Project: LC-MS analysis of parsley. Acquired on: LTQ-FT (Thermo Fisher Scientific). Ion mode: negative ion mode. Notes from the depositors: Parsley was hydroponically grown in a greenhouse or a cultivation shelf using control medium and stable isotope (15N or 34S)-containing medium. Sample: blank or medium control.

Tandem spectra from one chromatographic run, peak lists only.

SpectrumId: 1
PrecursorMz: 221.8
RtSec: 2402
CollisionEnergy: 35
mz: [83.0, 178.0, 180.2, 203.8, 222.0]
abundance: [74, 294, 22, 1000, 173]

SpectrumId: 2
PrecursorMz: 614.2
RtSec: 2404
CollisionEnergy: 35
mz: [361.2, 517.8, 547.1, 552.2, 560.3, 567.8, 594.6, 595.9, 598.4, 606.3]
abundance: [381, 1000, 275, 341, 453, 297, 472, 460, 279, 274]

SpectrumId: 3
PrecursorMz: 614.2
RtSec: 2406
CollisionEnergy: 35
mz: [530.2, 532.3, 546.0, 565.3, 568.0, 572.9, 585.8, 596.3, 597.0, 606.4]
abundance: [148, 149, 125, 425, 1000, 368, 342, 287, 663, 125]

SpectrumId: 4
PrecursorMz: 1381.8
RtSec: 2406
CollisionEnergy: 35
mz: [1381.0]
abundance: [1000]

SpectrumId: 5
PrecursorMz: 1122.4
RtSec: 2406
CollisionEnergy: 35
mz: [1022.5, 1024.8, 1086.6, 1090.9, 1102.3, 1104.5]
abundance: [600, 1000, 409, 688, 420, 266]

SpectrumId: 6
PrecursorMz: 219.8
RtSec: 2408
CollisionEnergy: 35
mz: [145.0, 147.9, 175.1, 176.0, 201.1, 201.9, 203.2, 204.9, 210.6, 220.1]
abundance: [11, 15, 73, 65, 1000, 673, 13, 11, 20, 43]

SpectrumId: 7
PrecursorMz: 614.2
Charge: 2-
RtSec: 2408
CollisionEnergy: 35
mz: [499.6, 546.1, 549.8, 553.2, 567.8, 569.1, 586.9, 596.3, 597.0, 616.0]
abundance: [441, 425, 417, 738, 609, 568, 539, 1000, 553, 492]

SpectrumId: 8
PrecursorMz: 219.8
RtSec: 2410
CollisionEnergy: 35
mz: [125.9, 171.1, 175.0, 175.9, 187.9, 201.1, 201.8, 203.2, 204.9, 220.0]
abundance: [50, 18, 20, 64, 20, 1000, 975, 46, 45, 62]

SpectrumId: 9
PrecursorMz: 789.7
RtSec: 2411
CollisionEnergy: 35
mz: [693.8, 699.5, 746.5, 771.3, 772.7, 789.5]
abundance: [401, 384, 1000, 136, 437, 152]

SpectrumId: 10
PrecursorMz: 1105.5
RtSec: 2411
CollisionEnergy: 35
mz: [1030.9, 1078.2, 1086.2]
abundance: [568, 361, 1000]

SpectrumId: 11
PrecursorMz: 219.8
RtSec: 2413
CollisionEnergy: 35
mz: [175.0, 176.2, 201.2, 202.0, 203.0, 204.8, 219.8]
abundance: [67, 41, 1000, 617, 36, 41, 28]

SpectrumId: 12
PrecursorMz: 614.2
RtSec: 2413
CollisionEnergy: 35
mz: [496.5, 527.1, 569.2, 570.5, 577.5, 583.1, 594.5, 595.7, 597.1, 606.0]
abundance: [81, 159, 358, 479, 408, 195, 282, 1000, 171, 105]

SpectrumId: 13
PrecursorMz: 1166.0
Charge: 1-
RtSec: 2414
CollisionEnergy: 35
mz: [806.1, 1005.6, 1006.2, 1146.4]
abundance: [138, 203, 1000, 119]

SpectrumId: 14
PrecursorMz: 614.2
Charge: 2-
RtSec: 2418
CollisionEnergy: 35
mz: [341.3, 422.4, 529.2, 560.1, 564.4, 567.9, 570.8, 578.0, 596.0, 596.8]
abundance: [261, 238, 159, 382, 448, 1000, 291, 241, 747, 337]

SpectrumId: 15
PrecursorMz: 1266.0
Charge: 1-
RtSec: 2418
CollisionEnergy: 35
mz: [906.1, 1106.3, 1192.0, 1223.4]
abundance: [182, 990, 107, 1000]

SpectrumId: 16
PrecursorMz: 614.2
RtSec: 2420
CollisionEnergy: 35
mz: [514.1, 546.3, 568.0, 568.9, 569.7, 570.7, 577.6, 595.7, 600.9, 605.8]
abundance: [451, 307, 1000, 237, 244, 295, 775, 450, 297, 351]

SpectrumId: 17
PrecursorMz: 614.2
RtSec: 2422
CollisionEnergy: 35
mz: [528.9, 541.0, 567.8, 569.6, 578.3, 582.9, 595.8, 597.0, 605.1, 614.5]
abundance: [157, 161, 792, 696, 508, 1000, 618, 191, 296, 314]

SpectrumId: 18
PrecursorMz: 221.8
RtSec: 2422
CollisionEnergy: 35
mz: [175.1, 178.0, 186.0, 192.1, 203.3, 204.0, 205.5, 221.8]
abundance: [33, 256, 15, 46, 275, 1000, 82, 144]

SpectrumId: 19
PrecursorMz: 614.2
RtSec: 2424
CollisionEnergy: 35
mz: [546.1, 549.6, 557.6, 565.9, 568.1, 569.4, 573.5, 592.3, 596.1, 613.8]
abundance: [138, 263, 132, 112, 1000, 302, 380, 76, 993, 183]

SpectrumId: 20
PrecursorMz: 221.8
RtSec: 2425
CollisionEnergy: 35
mz: [147.2, 160.3, 177.2, 179.0, 184.0, 185.0, 185.7, 202.8, 203.8, 221.9]
abundance: [22, 24, 151, 22, 16, 64, 89, 74, 1000, 200]

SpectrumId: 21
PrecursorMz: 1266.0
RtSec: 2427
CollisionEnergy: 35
mz: [1006.3, 1105.7, 1206.5, 1264.3]
abundance: [281, 1000, 105, 137]

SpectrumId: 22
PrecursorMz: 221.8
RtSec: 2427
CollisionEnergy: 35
mz: [135.3, 175.0, 176.1, 178.1, 185.9, 190.1, 193.1, 203.3, 203.9, 221.8]
abundance: [45, 37, 19, 14, 28, 80, 31, 163, 1000, 169]

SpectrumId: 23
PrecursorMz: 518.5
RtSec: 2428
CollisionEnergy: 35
mz: [164.0, 370.3, 372.2, 426.2, 433.7, 474.0, 499.8, 500.9, 509.3, 518.8]
abundance: [181, 151, 210, 167, 365, 389, 406, 1000, 245, 382]

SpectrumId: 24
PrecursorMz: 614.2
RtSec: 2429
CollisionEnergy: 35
mz: [358.4, 500.1, 551.7, 552.9, 568.0, 585.7, 590.8, 595.8, 613.8]
abundance: [198, 158, 116, 152, 133, 333, 1000, 993, 464]

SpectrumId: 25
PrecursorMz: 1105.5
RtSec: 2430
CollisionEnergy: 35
mz: [644.0, 1066.3, 1086.3, 1088.4, 1105.5]
abundance: [332, 1000, 138, 366, 458]

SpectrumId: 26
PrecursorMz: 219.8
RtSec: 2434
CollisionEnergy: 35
mz: [74.9, 92.9, 175.1, 175.8, 183.7, 201.0, 202.0, 203.1, 205.0, 220.0]
abundance: [17, 21, 90, 37, 20, 1000, 951, 17, 30, 52]

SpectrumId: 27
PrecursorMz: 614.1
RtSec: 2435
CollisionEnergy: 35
mz: [480.1, 552.2, 567.8, 569.0, 569.9, 571.1, 596.5, 614.5]
abundance: [123, 81, 496, 109, 38, 40, 1000, 244]

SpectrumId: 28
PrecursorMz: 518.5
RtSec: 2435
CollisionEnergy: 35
mz: [189.0, 234.9, 412.1, 423.2, 433.9, 472.1, 474.1, 482.7, 500.9, 510.9]
abundance: [254, 270, 386, 366, 1000, 281, 400, 814, 945, 824]

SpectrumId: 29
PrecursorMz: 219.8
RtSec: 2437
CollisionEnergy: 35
mz: [116.9, 131.3, 146.1, 175.1, 190.8, 201.1, 202.0, 203.2, 205.0, 219.8]
abundance: [19, 15, 18, 16, 13, 1000, 355, 72, 72, 17]

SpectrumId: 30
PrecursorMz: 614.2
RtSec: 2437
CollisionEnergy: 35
mz: [409.4, 426.3, 467.9, 471.0, 550.9, 552.0, 567.8, 587.9, 595.9, 596.8]
abundance: [128, 115, 87, 114, 128, 144, 316, 115, 1000, 489]
